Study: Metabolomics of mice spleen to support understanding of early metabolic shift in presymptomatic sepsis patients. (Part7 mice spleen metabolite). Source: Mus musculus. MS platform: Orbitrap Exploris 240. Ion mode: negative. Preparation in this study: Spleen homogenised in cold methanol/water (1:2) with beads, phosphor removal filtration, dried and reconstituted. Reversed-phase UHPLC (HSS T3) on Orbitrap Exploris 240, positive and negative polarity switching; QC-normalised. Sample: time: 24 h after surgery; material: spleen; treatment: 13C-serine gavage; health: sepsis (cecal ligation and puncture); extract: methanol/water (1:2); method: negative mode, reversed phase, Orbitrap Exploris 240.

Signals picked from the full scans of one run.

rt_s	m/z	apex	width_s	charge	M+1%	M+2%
409	465.185	1.2e5	3	-	-	-
409	187.861	7.2e4	9	-	-	-
409	348.156	6.6e4	2	-	-	-
410	890.944	1.2e5	2	2	88	-
410	271.065	7.4e4	3	-	-	-
410	563.124	6.3e4	3	-	-	-
410	592.372	5.1e5	3	-	-	-
410	330.204	3.9e5	3	1	15	-
410	903.496	2.7e5	3	2	76	-
410	594.331	2.5e5	3	-	-	-
410	445.068	2.4e5	3	1	22	14
410	413.131	2.3e5	3	-	-	-
410	367.052	2.3e5	4	1	18	44
410	403.027	2.0e5	4	1	13	49
410	428.202	1.9e5	3	-	-	-
410	927.001	1.1e5	3	-	-	-
410	362.133	9.9e4	3	-	-	-
410	407.114	9.8e4	3	-	-	-
410	608.366	9.6e4	2	-	-	-
410	590.999	8.1e4	3	-	-	-
410	426.035	7.4e4	3	-	-	-
410	531.186	7.2e4	3	-	-	-
410	444.197	7.0e4	3	-	-	-
411	300.193	4.6e5	3	1	18	-
411	886.394	4.4e5	3	1	62	-
411	402.021	3.9e5	4	-	-	-
411	406.084	3.7e5	3	-	-	-
411	404.018	3.0e5	3	1	32	13
411	418.084	2.3e5	3	1	30	85
411	313.132	2.3e5	3	-	-	-
411	608.231	2.2e5	3	-	-	-
411	578.356	2.1e5	3	-	-	-
411	609.236	1.4e5	3	-	-	-
411	376.073	1.4e5	4	-	-	-
411	563.194	1.4e5	3	-	-	-
411	523.011	1.3e5	4	1	31	-
411	230.140	1.3e5	2	-	-	-
411	435.056	1.3e5	4	-	-	-
411	393.125	1.2e5	3	-	-	-
411	236.979	1.1e5	3	-	-	-
411	396.055	1.1e5	3	-	-	-
411	410.054	9.8e4	4	-	-	-
411	315.130	9.7e4	3	-	-	-
411	490.066	9.1e4	4	-	-	-
411	321.163	9.0e4	3	-	-	-
411	340.151	8.1e4	3	-	-	-
411	513.056	7.8e4	3	-	-	-
411	335.115	7.0e4	3	-	-	-
411	381.076	6.6e4	3	-	-	-
411	366.044	6.3e4	3	-	-	-
412	641.258	5.4e5	3	1	26	-
412	614.239	4.9e5	3	1	36	43
412	637.246	3.1e5	3	-	-	-
412	856.425	2.7e5	3	1	64	18
412	578.263	2.5e5	3	1	35	-
412	357.214	2.3e5	7	1	21	-
412	570.221	2.2e5	3	-	-	-
412	673.314	2.2e5	2	-	-	-
412	474.239	1.4e5	3	-	-	-
412	723.185	1.3e5	2	-	-	-
412	414.186	9.5e4	3	-	-	-
412	618.388	7.0e4	3	-	-	-
412	425.027	6.3e4	3	-	-	-
412	937.459	2.7e5	3	1	58	-
412	340.224	2.4e5	3	-	-	-
412	131.071	9.7e4	5	-	-	-
412	709.341	7.9e4	2	-	-	-
413	844.445	1.3e5	3	2	92	-
413	172.098	9.8e4	3	-	-	-
413	521.298	6.7e4	3	-	-	-
414	350.151	2.1e5	3	-	-	-
414	673.819	1.9e5	4	2	69	-
414	362.208	1.3e5	3	-	-	-
414	371.230	1.1e5	5	-	-	-
414	562.268	5.1e5	3	1	35	-
414	545.252	4.3e5	3	1	32	-
414	330.204	3.0e5	3	-	-	-
414	289.141	2.3e5	3	1	16	-
414	357.128	2.3e5	3	-	-	-
414	243.135	1.3e5	3	-	-	-
414	444.197	9.9e4	3	-	-	-
414	661.405	8.4e4	3	-	-	-
414	198.114	6.4e4	3	-	-	-
415	456.063	3.6e5	3	1	21	-
415	446.034	1.8e5	3	-	-	-
415	425.134	9.2e4	3	-	-	-
415	617.331	8.4e4	3	1	30	-
415	411.065	7.1e4	3	-	-	-
416	461.089	1.9e5	3	-	-	-
416	372.214	1.9e5	5	1	20	-
416	384.154	1.1e5	3	-	-	-
416	654.388	8.6e4	4	-	-	-
416	430.160	2.0e5	3	-	-	-
416	344.219	1.7e5	5	1	13	-
416	358.198	1.5e5	5	1	21	50
416	723.336	1.4e5	4	1	50	-
416	713.308	1.3e5	3	-	-	-
416	791.324	1.2e5	3	-	-	-
416	348.193	9.7e4	3	-	-	-
416	740.326	9.5e4	3	-	-	-
416	460.174	6.5e4	3	-	-	-
417	384.175	1.9e5	3	-	-	-
417	378.203	1.5e5	3	-	-	-
417	274.166	1.2e5	3	-	-	-
417	333.178	9.8e4	3	-	-	-
417	270.182	6.1e4	3	-	-	-
418	748.848	4.4e5	4	2	93	-
418	616.310	1.0e5	3	-	-	-
418	427.256	1.0e5	3	-	-	-
418	827.882	8.5e4	4	2	127	-
418	472.260	3.5e5	3	-	-	-
418	362.209	8.7e4	2	-	-	-
418	819.323	7.0e4	3	-	-	-
418	88.042	6.5e4	3	-	-	-
419	272.162	4.0e5	3	-	-	-
419	615.409	4.0e5	2	-	-	-
419	386.154	2.9e5	3	-	-	-
419	255.135	1.0e5	3	-	-	-
419	236.093	9.2e4	3	-	-	-
419	390.019	7.0e4	3	-	-	-
420	102.949	3.5e5	21	-	-	-
420	478.215	2.9e5	3	1	28	-
420	478.141	2.1e5	3	-	-	-
420	488.170	1.8e5	3	-	-	-
420	468.113	1.8e5	3	-	-	-
420	432.136	1.7e5	3	-	-	-
420	498.330	1.6e5	5	-	-	-
420	427.217	1.6e5	3	-	-	-
420	396.159	1.6e5	3	-	-	-
420	437.163	1.5e5	3	-	-	-
420	334.177	1.5e5	3	-	-	-
420	556.158	1.2e5	3	-	-	-
420	127.076	9.7e4	4	-	-	-
420	509.161	8.6e4	3	-	-	-
420	92.920	8.5e4	63	-	-	-
420	472.198	6.6e4	3	-	-	-
420	112.988	6.4e4	7	-	-	-
420	546.129	6.3e4	3	-	-	-
420	171.066	4.8e5	4	-	-	-
420	442.165	4.3e5	3	1	27	-
420	401.223	3.8e5	4	1	23	-
420	441.157	2.7e5	3	-	-	-
420	350.151	2.6e5	3	-	-	-
420	431.128	2.3e5	3	-	-	-
420	395.151	2.0e5	5	-	-	-
420	76.278	2.0e5	3	-	-	-
420	471.168	1.9e5	4	-	-	-
420	487.162	1.7e5	3	-	-	-
420	398.159	1.5e5	3	-	-	-
420	510.152	1.3e5	3	-	-	-
420	470.110	1.1e5	3	-	-	-
420	199.043	1.0e5	3	-	-	-
420	578.139	7.1e4	3	-	-	-
420	102.934	6.2e4	9	-	-	-
421	244.985	2.5e5	4	-	-	-
422	734.850	2.2e5	3	2	89	-
422	180.989	1.3e5	4	-	-	-
422	458.212	1.0e5	4	-	-	-
422	719.472	9.4e4	2	-	-	-
422	257.151	8.5e4	7	-	-	-
422	137.024	7.1e4	3	-	-	-
422	799.872	6.4e4	3	-	-	-
422	376.224	2.5e5	5	-	-	-
422	374.211	1.3e5	3	-	-	-
422	303.102	1.3e5	3	-	-	-
422	488.205	6.5e4	3	-	-	-
423	274.112	2.2e5	3	-	-	-
423	591.208	8.7e4	3	-	-	-
424	557.331	3.7e5	3	1	27	-
424	479.200	7.8e4	3	-	-	-
424	157.087	6.2e4	5	-	-	-
424	879.964	9.4e4	3	2	89	-
424	217.108	8.3e4	3	-	-	-
424	514.325	6.6e4	3	-	-	-
425	555.302	2.0e5	3	-	-	-
425	182.989	7.0e4	10	-	-	-
425	285.080	6.2e4	3	-	-	-
426	356.255	3.6e5	5	1	21	-
426	596.292	1.5e5	3	1	30	-
426	470.249	1.2e5	6	1	26	-
426	230.986	1.1e5	3	-	-	-
426	545.295	9.5e4	3	-	-	-
426	576.283	9.4e4	3	1	40	-
426	518.276	9.2e4	3	-	-	-
426	622.289	8.6e4	3	1	30	-
426	528.304	8.0e4	3	-	-	-
426	255.087	7.3e4	3	-	-	-
426	541.284	6.6e4	5	1	28	-
426	227.093	3.0e5	3	-	-	-
426	261.134	2.3e5	3	-	-	-
426	690.276	1.9e5	3	1	34	-
426	639.279	9.5e4	3	1	38	-
426	776.893	9.5e4	3	2	105	-
426	635.266	6.8e4	3	1	39	-
427	702.348	4.3e5	3	1	40	-
427	271.166	1.7e5	3	-	-	-
428	388.246	6.8e4	4	-	-	-
428	279.081	6.6e4	3	-	-	-
430	372.214	5.3e5	3	1	18	-
430	486.207	2.6e5	3	-	-	-
430	69.594	9.6e4	3	-	-	-
431	239.093	3.0e5	3	-	-	-
431	376.224	2.2e5	3	-	-	-
431	490.217	9.5e4	3	-	-	-
431	398.191	7.2e4	3	-	-	-
432	119.908	1.1e5	21	-	-	-
432	207.837	9.1e4	14	-	-	-
432	142.914	8.7e4	15	-	-	-
432	123.902	7.6e4	24	-	-	-
432	203.886	7.1e4	15	-	-	-
432	441.309	7.1e4	3	-	-	-
432	134.895	6.4e4	6	-	-	-
432	215.869	4.1e5	15	-	-	-
432	125.873	4.0e5	16	-	-	-
432	211.918	3.7e5	21	-	-	-
432	137.899	2.6e5	17	-	-	-
432	127.870	2.4e5	15	-	-	-
432	167.928	2.1e5	18	-	-	-
432	213.915	1.2e5	21	-	-	-
432	201.889	9.5e4	17	-	-	-
432	243.890	9.4e4	30	-	-	-
432	205.840	8.0e4	13	-	-	-
432	169.925	7.8e4	15	-	-	-
432	148.879	6.3e4	15	-	-	-
433	217.866	2.5e5	17	-	-	-
433	253.919	1.0e5	42	-	-	-
433	157.872	9.8e4	22	-	-	-
433	224.895	8.1e4	17	-	-	-
433	248.904	7.3e4	21	-	-	-
433	153.900	7.1e4	21	-	-	-
434	193.877	1.3e5	19	-	-	-
434	149.887	1.0e5	22	-	-	-
434	234.924	9.9e4	15	-	-	-
434	143.935	8.0e4	43	-	-	-
434	211.098	2.4e5	3	1	9	-
434	183.005	1.5e5	4	-	-	-
434	155.874	1.4e5	21	-	-	-
436	126.881	1.5e5	9	-	-	-
436	390.240	1.0e5	3	-	-	-
436	301.931	8.2e4	3	-	-	-
436	249.032	8.1e4	3	-	-	-
436	243.124	6.8e4	3	-	-	-
436	309.963	3.7e5	4	1	14	12
436	299.935	1.8e5	3	-	-	-
436	725.407	1.5e5	3	-	-	-
437	223.028	2.3e5	3	-	-	-
437	339.956	1.6e5	3	-	-	-
437	332.020	1.1e5	3	-	-	-
437	125.097	1.1e5	3	-	-	-
437	209.080	9.8e4	2	-	-	-
437	270.020	8.1e4	2	-	-	-
437	287.023	7.3e4	3	-	-	-
437	329.927	6.7e4	3	-	-	-
437	299.096	6.1e4	3	-	-	-
438	571.297	8.5e4	3	-	-	-
438	241.039	6.8e4	3	-	-	-
438	287.107	2.2e5	3	-	-	-
438	241.119	1.1e5	3	-	-	-
438	253.119	6.4e4	3	-	-	-
440	348.051	1.9e5	3	-	-	-
440	338.023	1.1e5	3	-	-	-
440	392.232	5.0e5	3	1	19	27
440	470.249	3.2e5	3	1	22	-
440	419.251	1.5e5	3	-	-	-
441	127.870	1.6e5	5	-	-	-
441	115.921	7.4e4	37	-	-	-
441	145.087	6.5e4	3	-	-	-
442	214.145	2.2e5	3	-	-	-
442	332.183	1.8e5	3	-	-	-
442	400.170	1.1e5	3	-	-	-
442	286.177	7.7e4	3	-	-	-
442	303.145	7.3e4	3	-	-	-
443	298.214	5.6e5	3	1	12	-
443	334.190	5.2e5	3	1	14	37
443	253.192	3.5e5	3	-	-	-
443	357.196	1.4e5	3	-	-	-
443	371.255	6.9e4	3	-	-	-
444	236.096	2.7e5	3	-	-	-
444	255.062	1.0e5	3	-	-	-
444	223.028	2.8e5	3	-	-	-
444	69.493	1.7e5	2	-	-	-
444	757.382	1.0e5	3	-	-	-
444	385.961	9.9e4	3	-	-	-
444	82.159	9.7e4	3	-	-	-
444	76.493	7.3e4	3	-	-	-
445	102.949	3.4e5	5	-	-	-
445	287.198	3.0e5	3	-	-	-
445	514.307	2.3e5	3	1	31	-
445	185.082	1.4e5	3	-	-	-
446	309.101	4.7e5	3	1	11	-
446	210.077	7.7e4	3	-	-	-
446	251.129	7.3e4	2	-	-	-
447	387.239	1.3e5	3	1	20	-
448	299.027	9.3e4	4	-	-	-
448	102.949	3.1e5	3	-	-	-
449	386.230	6.7e4	3	-	-	-
450	165.979	2.1e5	3	-	-	-
450	201.113	4.6e5	3	1	10	-
450	951.498	9.7e4	3	-	-	-
450	935.495	6.7e4	3	3	202	-
451	168.103	6.4e4	2	-	-	-
452	185.118	9.8e4	3	-	-	-
453	188.952	9.1e4	3	-	-	-
453	294.066	7.9e4	3	-	-	-
453	190.949	7.5e4	3	-	-	-
453	228.161	2.7e5	3	-	-	-
453	144.962	9.1e4	3	-	-	-
455	417.213	8.2e4	4	-	-	-
455	250.976	2.3e5	3	-	-	-
455	134.987	1.8e5	3	-	-	-
455	345.155	1.2e5	3	-	-	-
455	152.035	8.2e4	3	-	-	-
458	309.101	3.6e5	3	1	13	-
458	221.082	8.2e4	3	-	-	-
458	102.934	6.1e4	9	-	-	-
459	614.414	4.3e5	3	1	38	-
459	568.408	3.9e5	3	1	28	-
459	604.385	3.9e5	3	1	33	34
459	631.404	4.1e5	3	1	37	-
459	627.392	2.3e5	3	1	39	-
461	215.129	4.3e5	3	-	-	-
461	299.198	3.7e5	3	-	-	-
461	431.229	2.2e5	3	1	19	-
461	413.191	7.5e4	3	-	-	-
462	329.085	1.1e5	3	-	-	-
462	143.935	8.7e4	15	-	-	-
463	102.949	3.8e5	24	-	-	-
463	369.228	6.9e4	8	-	-	-
463	387.099	2.0e5	3	-	-	-
463	199.134	1.8e5	3	-	-	-
463	173.118	9.8e4	3	-	-	-
464	413.975	4.4e5	3	1	22	12
464	297.047	3.9e5	3	-	-	-
464	298.047	6.7e4	4	-	-	-
465	281.027	1.6e5	3	-	-	-
465	426.968	1.1e5	3	-	-	-
465	348.220	8.9e4	2	-	-	-
465	416.207	8.8e4	3	-	-	-
466	102.934	6.5e4	13	-	-	-
467	253.145	1.5e5	3	-	-	-
467	351.218	7.6e4	3	-	-	-
468	193.087	1.3e5	3	-	-	-
469	396.960	2.0e5	3	-	-	-
469	381.987	1.8e5	3	-	-	-
469	133.907	7.1e4	8	-	-	-
469	363.925	6.1e4	3	-	-	-
470	451.970	8.0e4	3	-	-	-
470	370.003	6.7e4	3	-	-	-
471	229.145	1.2e5	3	-	-	-
472	315.229	6.2e4	3	-	-	-
473	102.934	6.6e4	7	-	-	-
473	540.822	2.2e5	86	-	-	-
473	462.878	1.1e5	87	-	-	-
474	315.182	1.1e5	3	-	-	-
474	435.206	8.1e4	3	-	-	-
475	488.238	2.8e5	3	-	-	-
475	420.251	8.9e4	3	-	-	-
476	676.797	6.7e4	36	-	-	-
477	688.753	6.5e4	50	-	-	-
477	686.752	9.1e4	67	-	-	-
478	438.098	2.0e5	3	-	-	-
478	407.169	1.4e5	3	-	-	-
478	223.134	1.1e5	3	-	-	-
479	428.070	2.1e5	3	-	-	-
479	239.067	1.1e5	4	-	-	-
479	418.041	9.1e4	3	-	-	-
479	471.838	6.6e4	22	-	-	-
479	236.105	6.5e4	3	-	-	-
480	435.206	1.1e5	4	-	-	-
480	542.822	8.7e4	80	-	-	-
481	239.129	3.2e5	3	-	-	-
481	195.139	8.5e4	3	-	-	-
481	145.924	6.7e4	6	-	-	-
482	331.249	3.0e5	3	-	-	-
483	194.082	8.0e4	3	-	-	-
483	243.160	1.9e5	3	-	-	-
484	102.934	7.6e4	9	-	-	-
484	131.952	7.5e4	59	-	-	-
485	682.150	3.5e5	3	1	44	-
485	646.189	2.3e5	3	1	41	-
485	435.206	2.2e5	3	-	-	-
485	658.173	1.9e5	3	1	42	-
485	760.093	1.7e5	3	1	41	-
485	750.137	1.5e5	3	1	33	-
485	746.114	1.3e5	3	1	51	-
485	421.227	1.3e5	5	1	33	-
485	805.090	9.8e4	3	-	-	-
485	462.889	7.3e4	18	-	-	-
485	326.188	7.1e4	7	-	-	-
485	818.126	6.1e4	4	-	-	-
486	601.324	1.2e5	3	-	-	-
486	728.156	1.0e5	3	-	-	-
486	255.929	8.4e4	47	-	-	-
486	814.102	8.3e4	3	-	-	-
486	412.192	7.2e4	17	-	-	-
486	828.082	7.1e4	3	-	-	-
486	349.867	6.6e4	9	-	-	-
486	744.122	6.0e4	3	-	-	-
486	390.044	3.1e5	3	-	-	-
486	380.015	2.3e5	3	-	-	-
